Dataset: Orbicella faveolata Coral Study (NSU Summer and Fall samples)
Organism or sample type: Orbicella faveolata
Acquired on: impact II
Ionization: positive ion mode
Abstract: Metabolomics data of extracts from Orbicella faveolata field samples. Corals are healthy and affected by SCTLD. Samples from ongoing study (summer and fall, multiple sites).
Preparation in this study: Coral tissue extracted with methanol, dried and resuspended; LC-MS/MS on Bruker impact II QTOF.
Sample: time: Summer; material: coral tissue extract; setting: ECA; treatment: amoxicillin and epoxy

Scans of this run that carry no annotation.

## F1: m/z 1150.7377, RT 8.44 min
mz,intensity
86.0963,98
136.0752,100
213.1591,41
229.1543,20

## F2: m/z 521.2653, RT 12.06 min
mz,intensity
86.0968,4
120.9660,5
184.0734,100
236.1499,11

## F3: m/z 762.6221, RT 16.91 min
mz,intensity
86.0963,5
124.9995,5
184.0726,100
474.3804,13
762.6221,38

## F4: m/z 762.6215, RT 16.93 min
mz,intensity
86.0960,5
184.0728,100
474.3789,13
762.6212,35

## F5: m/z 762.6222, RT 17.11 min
mz,intensity
86.0964,5
184.0728,100
474.3793,10
762.6230,33

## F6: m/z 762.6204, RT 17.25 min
mz,intensity
86.0961,4
184.0731,100
474.3802,17
524.3940,7
762.6227,42

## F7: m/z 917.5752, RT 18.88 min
mz,intensity
184.0734,8
503.2459,5
579.2607,22
639.2806,21
917.5773,100

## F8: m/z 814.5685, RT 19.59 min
mz,intensity
86.0964,7
184.0729,100
811.6014,13
814.5699,13

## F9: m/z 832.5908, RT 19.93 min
mz,intensity
104.1070,11
132.1022,6
184.0730,100
832.5884,18

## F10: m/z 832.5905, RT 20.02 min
mz,intensity
104.1071,20
132.1017,10
184.0731,100
786.5487,4
832.5882,29

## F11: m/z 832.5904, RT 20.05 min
mz,intensity
104.1071,20
132.1017,10
184.0731,100
786.5475,5
832.5897,32

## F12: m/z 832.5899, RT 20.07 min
mz,intensity
104.1073,16
132.1022,8
184.0731,100
786.5495,3
832.5875,34

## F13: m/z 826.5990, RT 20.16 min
mz,intensity
104.1070,19
184.0731,100
824.6494,8
826.6022,32

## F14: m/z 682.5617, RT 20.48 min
mz,intensity
81.0706,5
85.0285,62
95.0855,21
145.0494,20
682.5604,100

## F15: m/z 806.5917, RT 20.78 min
mz,intensity
86.0969,3
184.0725,100
196.0725,11
806.5880,37

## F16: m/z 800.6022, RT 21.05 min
mz,intensity
104.1069,100
132.1017,32
178.1074,5
798.5833,24
800.5981,95

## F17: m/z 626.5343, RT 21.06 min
mz,intensity
85.0282,92
95.0855,4
144.1018,10
626.5322,100

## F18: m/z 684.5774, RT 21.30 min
mz,intensity
81.0699,5
85.0283,56
145.0492,21
684.5742,100

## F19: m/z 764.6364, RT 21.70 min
mz,intensity
86.0967,4
184.0735,100
764.6371,11

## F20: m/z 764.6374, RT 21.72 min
mz,intensity
86.0965,5
184.0733,100
764.6373,12

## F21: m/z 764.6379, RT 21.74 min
mz,intensity
86.0965,4
184.0731,100
764.6395,13

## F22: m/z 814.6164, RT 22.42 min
mz,intensity
104.1068,11
184.0726,31
811.6190,3
814.6156,100

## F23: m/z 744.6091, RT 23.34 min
mz,intensity
124.9997,5
184.0731,100
460.4011,45
744.6101,74

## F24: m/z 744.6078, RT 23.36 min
mz,intensity
86.0970,4
184.0731,99
460.3994,70
744.6116,100

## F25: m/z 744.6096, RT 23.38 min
mz,intensity
86.0963,4
144.1010,6
184.0730,94
460.3992,67
744.6114,100

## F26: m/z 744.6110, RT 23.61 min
mz,intensity
86.0957,3
144.1016,5
184.0728,100
460.3994,66
744.6096,88

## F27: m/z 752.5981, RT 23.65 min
mz,intensity
86.0960,3
104.1065,42
184.0733,100
361.2740,7
752.5991,44

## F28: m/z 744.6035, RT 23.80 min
mz,intensity
86.0963,4
184.0728,100
460.3986,16
742.5723,9
744.6050,29

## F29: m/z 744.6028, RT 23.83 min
mz,intensity
86.0962,4
184.0728,100
460.3995,12
742.5734,8
744.6067,25

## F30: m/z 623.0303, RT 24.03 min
mz,intensity
184.0726,100
331.9543,13
393.9685,25
540.0056,43

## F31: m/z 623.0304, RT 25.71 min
mz,intensity
269.9391,25
331.9538,43
393.9714,75
540.0081,100
